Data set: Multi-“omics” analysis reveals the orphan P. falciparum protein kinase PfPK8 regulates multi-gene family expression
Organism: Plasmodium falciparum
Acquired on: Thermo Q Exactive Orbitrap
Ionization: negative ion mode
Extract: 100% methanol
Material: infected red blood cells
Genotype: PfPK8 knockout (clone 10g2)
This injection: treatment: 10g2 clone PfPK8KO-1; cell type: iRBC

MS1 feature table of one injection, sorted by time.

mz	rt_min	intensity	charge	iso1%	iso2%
112.979	0.30	1.8e5	-	-	-
112.994	0.53	2.7e5	-	-	-
100.986	0.55	3.0e5	-	-	-
112.977	0.60	2.5e5	-	-	-
112.979	0.66	1.7e5	-	-	-
112.977	0.72	2.3e5	-	-	-
112.996	0.80	1.7e5	-	-	-
112.972	0.85	6.9e4	-	-	-
113.989	1.08	2.5e5	-	-	-
100.986	1.13	3.0e5	-	-	-
112.994	1.17	2.9e5	-	-	-
94.980	1.17	1.1e5	-	-	-
112.972	1.28	6.8e4	-	-	-
112.977	1.30	2.5e5	-	-	-
112.973	1.43	6.7e4	-	-	-
112.992	1.53	1.8e5	-	-	-
100.986	1.55	3.2e5	-	-	-
112.999	1.61	7.3e4	-	-	-
227.225	1.68	5.1e4	-	-	-
112.979	1.81	1.7e5	-	-	-
112.977	1.91	2.4e5	-	-	-
112.975	1.96	1.6e5	-	-	-
112.993	2.09	2.7e5	-	-	-
112.999	2.10	6.9e4	-	-	-
112.977	2.37	2.6e5	-	-	-
112.997	2.40	1.6e5	-	-	-
112.972	2.63	5.9e4	-	-	-
85.029	2.68	6.1e4	-	-	-
112.975	2.71	1.7e5	-	-	-
94.980	2.80	1.4e5	-	-	-
112.977	2.96	2.6e5	-	-	-
112.979	3.11	1.5e5	-	-	-
100.986	3.21	2.8e5	-	-	-
112.977	3.22	2.4e5	-	-	-
112.994	3.27	2.6e5	-	-	-
227.226	3.29	5.1e4	-	-	-
227.178	3.39	5.3e4	-	-	-
1007.732	3.50	1.3e5	1	59	-
1037.779	3.50	8.9e4	1	72	-
1033.747	3.50	7.2e4	1	60	-
1036.769	3.50	5.7e4	-	-	-
981.714	3.54	1.1e5	1	49	-
1014.781	3.54	7.1e4	-	-	-
332.174	3.54	6.0e4	-	-	-
88.392	3.55	9.1e4	-	-	-
747.661	3.57	1.5e5	-	-	-
773.684	3.57	1.4e5	-	-	-
86.286	3.59	9.3e4	-	-	-
88.617	3.59	8.1e4	-	-	-
817.503	3.60	1.3e5	-	-	-
85.614	3.63	1.9e5	-	-	-
473.283	3.63	1.6e5	-	-	-
718.474	3.63	1.5e5	-	-	-
85.500	3.63	1.4e5	-	-	-
85.278	3.63	1.3e5	-	-	-
471.289	3.63	1.3e5	-	-	-
489.277	3.63	1.2e5	-	-	-
818.509	3.63	1.2e5	-	-	-
88.505	3.63	1.0e5	-	-	-
473.250	3.63	1.0e5	-	-	-
470.282	3.63	6.1e4	-	-	-
85.503	3.65	4.6e5	-	-	-
85.838	3.65	3.6e5	-	-	-
765.471	3.65	3.6e5	1	47	-
819.519	3.65	3.4e5	1	61	-
791.486	3.65	3.1e5	1	64	-
112.977	3.65	2.8e5	-	-	-
85.724	3.65	2.3e5	-	-	-
86.174	3.65	2.3e5	-	-	-
88.393	3.65	1.9e5	-	-	-
86.059	3.65	1.4e5	-	-	-
85.390	3.65	6.0e4	-	-	-
85.947	3.66	2.8e5	-	-	-
755.488	3.66	2.4e5	-	-	-
742.475	3.66	2.1e5	-	-	-
474.258	3.66	2.0e5	-	-	-
731.488	3.68	3.3e5	-	-	-
446.281	3.68	2.3e5	-	-	-
464.272	3.68	1.6e5	-	-	-
778.559	3.68	1.3e5	-	-	-
459.289	3.69	4.3e5	2	65	-
475.264	3.69	1.9e5	-	-	-
85.614	3.69	1.9e5	-	-	-
463.265	3.69	1.8e5	-	-	-
462.257	3.69	1.6e5	-	-	-
85.279	3.69	1.2e5	-	-	-
390.746	3.71	3.9e5	-	-	-
800.549	3.71	3.5e5	-	-	-
741.470	3.71	3.5e5	-	-	-
458.282	3.71	2.3e5	-	-	-
87.170	3.71	2.1e5	-	-	-
984.736	3.71	1.9e5	-	-	-
735.511	3.71	1.9e5	-	-	-
725.999	3.71	6.2e4	-	-	-
697.482	3.72	3.5e5	1	55	-
839.561	3.72	3.3e5	-	-	-
732.487	3.72	2.5e5	-	-	-
781.497	3.72	2.5e5	-	-	-
90.172	3.72	2.3e5	-	-	-
415.754	3.72	1.8e5	-	-	-
725.499	3.72	1.6e5	-	-	-
95.953	3.72	1.0e5	-	-	-
95.729	3.72	8.6e4	-	-	-
87.281	3.72	7.7e4	-	-	-
474.759	3.72	7.1e4	-	-	-
87.616	3.72	6.4e4	-	-	-
95.506	3.72	6.1e4	-	-	-
405.767	3.74	5.0e5	2	40	-
717.473	3.74	3.5e5	-	-	-
450.257	3.74	2.6e5	-	-	-
91.022	3.74	1.9e5	-	-	-
402.746	3.74	1.7e5	-	-	-
1008.734	3.74	1.1e5	-	-	-
449.249	3.74	7.6e4	-	-	-
87.394	3.75	3.9e5	-	-	-
695.466	3.75	2.9e5	-	-	-
645.451	3.75	2.6e5	-	-	-
461.249	3.75	1.9e5	-	-	-
848.539	3.75	1.8e5	-	-	-
1035.765	3.75	1.7e5	-	-	-
448.242	3.75	6.3e4	-	-	-
426.968	3.77	3.9e5	-	-	-
1009.748	3.77	3.6e5	1	68	-
112.979	3.77	2.2e5	-	-	-
112.993	3.77	2.2e5	-	-	-
1039.794	3.77	1.9e5	-	-	-
89.837	3.77	1.5e5	-	-	-
89.836	3.77	6.8e4	-	-	-
219.176	3.77	6.7e4	-	-	-
909.551	3.79	3.2e5	-	-	-
378.745	3.79	2.9e5	-	-	-
723.494	3.79	2.4e5	-	-	-
386.760	3.79	2.2e5	-	-	-
1007.732	3.79	2.2e5	-	-	-
385.753	3.79	1.5e5	-	-	-
339.327	3.79	9.9e4	-	-	-
90.061	3.80	4.1e5	-	-	-
92.840	3.80	2.2e5	-	-	-
391.247	3.80	2.1e5	-	-	-
669.452	3.80	2.0e5	-	-	-
90.173	3.80	1.9e5	-	-	-
92.952	3.80	1.6e5	-	-	-
696.471	3.80	1.6e5	-	-	-
647.466	3.80	8.6e4	-	-	-
646.453	3.80	8.3e4	-	-	-
183.012	3.80	7.9e4	-	-	-
143.035	3.80	6.9e4	-	-	-
92.837	3.80	6.6e4	-	-	-
86.946	3.80	6.0e4	-	-	-
92.949	3.80	5.0e4	-	-	-
985.747	3.82	4.4e5	1	70	-
983.735	3.82	3.2e5	-	-	-
780.483	3.82	3.1e5	-	-	-
855.505	3.82	2.8e5	1	25	-
847.535	3.82	2.1e5	-	-	-
1037.779	3.82	1.8e5	1	46	-
87.729	3.82	1.6e5	-	-	-
95.506	3.82	9.3e4	-	-	-
858.523	3.83	4.9e5	-	-	-
87.394	3.83	4.3e5	-	-	-
701.512	3.83	3.7e5	-	-	-
87.618	3.83	3.4e5	-	-	-
95.954	3.83	2.4e5	-	-	-
95.730	3.83	2.0e5	-	-	-
331.264	3.83	1.9e5	-	-	-
351.327	3.83	1.7e5	-	-	-
87.506	3.83	1.7e5	-	-	-
92.728	3.83	1.7e5	-	-	-
90.058	3.83	1.3e5	-	-	-
810.610	3.83	8.8e4	-	-	-
95.842	3.83	8.4e4	-	-	-
223.017	3.83	7.5e4	-	-	-
309.280	3.85	4.1e5	-	-	-
379.248	3.85	1.0e5	-	-	-
325.311	3.85	9.8e4	-	-	-
383.280	3.85	6.9e4	-	-	-
300.045	3.86	2.3e5	-	-	-
369.265	3.86	1.9e5	-	-	-
96.066	3.86	8.3e4	-	-	-
397.332	3.86	6.7e4	-	-	-
248.080	3.88	4.6e5	2	46	-
763.518	3.88	2.8e5	-	-	-
327.233	3.88	2.7e5	-	-	-
307.264	3.88	2.7e5	-	-	-
87.730	3.88	1.5e5	-	-	-
325.275	3.88	8.7e4	-	-	-
112.994	3.89	3.5e5	-	-	-
295.264	3.91	4.1e5	-	-	-
330.252	3.91	3.7e5	-	-	-
367.286	3.91	1.7e5	-	-	-
337.311	3.91	1.5e5	-	-	-
91.022	3.94	4.7e5	-	-	-
313.238	3.94	3.2e5	-	-	-
167.038	3.94	3.0e5	-	-	-
285.222	3.94	2.2e5	-	-	-
355.249	3.94	2.0e5	-	-	-
95.954	3.94	1.4e5	-	-	-
353.270	3.94	9.8e4	-	-	-
302.221	3.94	9.0e4	-	-	-
91.176	3.94	7.6e4	-	-	-
163.062	3.95	4.9e5	-	-	-
299.222	3.95	4.5e5	1	18	-
241.039	3.95	4.1e5	-	-	-
497.289	3.95	2.7e5	-	-	-
251.096	3.95	2.5e5	-	-	-
341.233	3.95	2.4e5	-	-	-
447.085	3.95	2.3e5	-	-	-
374.065	3.95	2.2e5	-	-	-
311.258	3.95	1.7e5	-	-	-
339.255	3.95	8.9e4	-	-	-
119.050	3.95	5.7e4	-	-	-
116.960	3.95	5.2e4	-	-	-
301.238	3.97	4.6e5	-	-	-
507.273	3.97	2.2e5	-	-	-
295.228	3.97	1.6e5	-	-	-
168.990	3.97	6.5e4	-	-	-
446.086	3.98	3.0e5	-	-	-
299.027	3.98	2.4e5	-	-	-
316.058	3.98	2.1e5	-	-	-
239.129	3.98	1.9e5	-	-	-
255.277	3.98	1.7e5	-	-	-
894.590	3.98	1.1e5	-	-	-
313.202	4.00	4.5e5	-	-	-
327.217	4.00	2.8e5	-	-	-
325.239	4.00	2.3e5	-	-	-
277.181	4.00	2.3e5	-	-	-
225.186	4.00	2.2e5	-	-	-
355.285	4.00	1.6e5	-	-	-
311.223	4.01	2.3e5	-	-	-
373.045	4.01	1.9e5	-	-	-
277.144	4.01	1.2e5	-	-	-
355.212	4.01	5.4e4	-	-	-
103.040	4.01	5.2e4	-	-	-
315.076	4.03	4.5e5	-	-	-
463.096	4.03	2.7e5	-	-	-
185.112	4.03	1.4e5	-	-	-
710.478	4.03	1.2e5	-	-	-
177.139	4.03	6.4e4	-	-	-
343.249	4.03	5.8e4	-	-	-
646.614	4.04	2.6e5	-	-	-
89.024	4.04	2.4e5	-	-	-
167.020	4.04	1.6e5	-	-	-
609.475	4.04	1.3e5	-	-	-
87.618	4.04	6.6e4	-	-	-
94.066	4.04	5.0e4	-	-	-
736.492	4.06	4.9e5	1	64	-
299.187	4.06	4.3e5	-	-	-
840.540	4.06	3.8e5	1	51	-
91.022	4.06	3.7e5	-	-	-
299.259	4.06	3.7e5	-	-	-
869.575	4.06	3.1e5	-	-	-
635.490	4.06	3.0e5	1	53	-
297.207	4.06	2.1e5	-	-	-
294.180	4.06	1.8e5	-	-	-
871.590	4.06	1.7e5	-	-	-
679.506	4.06	1.3e5	-	-	-
225.150	4.06	1.3e5	-	-	-
199.134	4.06	1.3e5	-	-	-
383.280	4.06	5.8e4	-	-	-
341.197	4.06	5.8e4	-	-	-
88.061	4.06	5.7e4	-	-	-
329.233	4.06	5.6e4	-	-	-
661.506	4.07	4.7e5	1	45	-
213.186	4.07	4.5e5	-	-	-
832.570	4.07	2.8e5	1	45	-
283.193	4.07	2.6e5	-	-	-
866.560	4.07	2.2e5	1	53	-
417.072	4.07	1.7e5	-	-	-
872.599	4.07	1.7e5	-	-	-
285.244	4.07	1.5e5	-	-	-
685.507	4.07	1.2e5	-	-	-
985.750	4.07	1.1e5	-	-	-
94.291	4.07	6.5e4	-	-	-
826.563	4.07	5.2e4	-	-	-
91.064	4.07	5.2e4	-	-	-
667.551	4.09	3.5e5	1	52	-
464.096	4.09	1.5e5	-	-	-
431.033	4.09	1.3e5	-	-	-
611.489	4.09	1.3e5	-	-	-
644.599	4.09	1.2e5	-	-	-
343.053	4.09	1.2e5	-	-	-
798.537	4.09	5.6e4	-	-	-
645.450	4.09	5.1e4	-	-	-
91.022	4.10	3.9e5	-	-	-
149.009	4.10	3.8e5	-	-	-
271.228	4.10	3.2e5	-	-	-
702.508	4.10	2.6e5	-	-	-
341.269	4.10	2.5e5	-	-	-
777.556	4.10	2.4e5	-	-	-
211.134	4.10	1.7e5	-	-	-
686.478	4.10	1.6e5	-	-	-
723.506	4.10	1.6e5	-	-	-
647.619	4.10	1.5e5	-	-	-
651.521	4.10	1.5e5	1	31	-
687.522	4.10	1.4e5	-	-	-
273.208	4.10	1.3e5	-	-	-
803.566	4.10	1.1e5	-	-	-
191.137	4.10	1.0e5	-	-	-
1009.747	4.10	1.0e5	-	-	-
300.190	4.10	9.0e4	-	-	-
94.067	4.10	7.6e4	-	-	-
316.077	4.10	5.5e4	-	-	-
221.082	4.12	3.7e5	-	-	-
166.040	4.12	3.6e5	1	15	-
870.586	4.12	3.4e5	-	-	-
497.335	4.12	3.3e5	-	-	-
730.539	4.12	3.2e5	-	-	-
170.131	4.12	1.9e5	-	-	-
726.510	4.12	1.5e5	-	-	-
800.547	4.12	1.5e5	-	-	-
317.055	4.12	1.5e5	-	-	-
814.526	4.12	1.4e5	-	-	-
759.517	4.12	9.9e4	-	-	-
1013.777	4.12	5.6e4	-	-	-
228.124	4.12	5.5e4	-	-	-
823.586	4.13	3.7e5	-	-	-
269.176	4.13	3.3e5	-	-	-
728.523	4.13	1.9e5	-	-	-
267.160	4.13	1.6e5	-	-	-
778.524	4.13	1.4e5	-	-	-
254.076	4.13	1.3e5	-	-	-
327.181	4.13	1.2e5	-	-	-
659.489	4.15	2.2e5	-	-	-
315.254	4.15	1.2e5	-	-	-
684.462	4.15	1.2e5	-	-	-
648.628	4.15	1.1e5	-	-	-
221.049	4.15	1.1e5	-	-	-
655.516	4.15	1.0e5	-	-	-
259.155	4.15	1.0e5	-	-	-
309.172	4.15	7.9e4	-	-	-
91.064	4.15	5.0e4	-	-	-
807.560	4.17	4.0e5	-	-	-
802.562	4.17	2.1e5	-	-	-
357.301	4.17	2.0e5	-	-	-
90.953	4.17	1.3e5	-	-	-
286.174	4.17	1.2e5	-	-	-
401.292	4.17	5.3e4	-	-	-
688.491	4.18	4.7e5	-	-	-
638.509	4.18	4.5e5	-	-	-
91.177	4.18	4.3e5	-	-	-
750.546	4.18	3.3e5	1	47	-
536.505	4.18	2.2e5	1	45	-
731.544	4.18	2.2e5	-	-	-
91.289	4.18	2.2e5	-	-	-
443.248	4.18	1.7e5	1	32	-
257.212	4.18	1.5e5	-	-	-
830.588	4.18	1.4e5	-	-	-
727.517	4.18	1.4e5	-	-	-
752.518	4.18	1.3e5	-	-	-
301.202	4.18	1.2e5	-	-	-
91.174	4.18	1.1e5	-	-	-
896.602	4.18	1.1e5	-	-	-
653.537	4.18	9.3e4	-	-	-
259.192	4.18	9.3e4	-	-	-
623.490	4.18	9.0e4	-	-	-
88.062	4.18	7.6e4	-	-	-
821.656	4.18	5.5e4	-	-	-
88.286	4.18	5.2e4	-	-	-
271.155	4.20	4.4e5	1	20	-
780.540	4.20	2.6e5	1	59	-
213.161	4.20	2.3e5	-	-	-
283.290	4.20	2.3e5	-	-	-
279.124	4.20	1.9e5	-	-	-
121.041	4.20	1.0e5	-	-	-
405.313	4.20	9.6e4	-	-	-
273.135	4.20	9.2e4	-	-	-
145.087	4.20	8.4e4	-	-	-
255.204	4.21	3.2e5	-	-	-
283.231	4.21	3.1e5	-	-	-
808.573	4.21	2.1e5	1	49	-
163.124	4.21	2.0e5	-	-	-
703.513	4.21	1.3e5	-	-	-
281.216	4.21	1.2e5	-	-	-
193.100	4.21	1.2e5	-	-	-
239.069	4.21	7.5e4	-	-	-
796.563	4.23	1.7e5	-	-	-
197.118	4.23	1.5e5	-	-	-
87.045	4.23	1.3e5	-	-	-
313.166	4.23	1.2e5	-	-	-
183.139	4.23	5.6e4	-	-	-
223.017	4.23	5.0e4	-	-	-
255.160	4.24	2.9e5	-	-	-
91.022	4.24	2.8e5	-	-	-
117.056	4.24	1.7e5	-	-	-
115.040	4.24	1.2e5	-	-	-
459.203	4.24	1.1e5	-	-	-
187.134	4.24	1.1e5	-	-	-
245.176	4.24	1.1e5	-	-	-
404.310	4.26	4.1e5	-	-	-
376.279	4.26	2.9e5	-	-	-
399.250	4.26	2.7e5	1	35	-
255.269	4.26	1.9e5	-	-	-
253.145	4.26	1.9e5	-	-	-
283.307	4.26	1.6e5	-	-	-
243.197	4.26	1.3e5	-	-	-
112.996	4.26	1.3e5	-	-	-
201.150	4.26	1.2e5	-	-	-
85.029	4.26	1.1e5	-	-	-
824.589	4.26	9.0e4	-	-	-
522.284	4.27	3.9e5	1	29	-
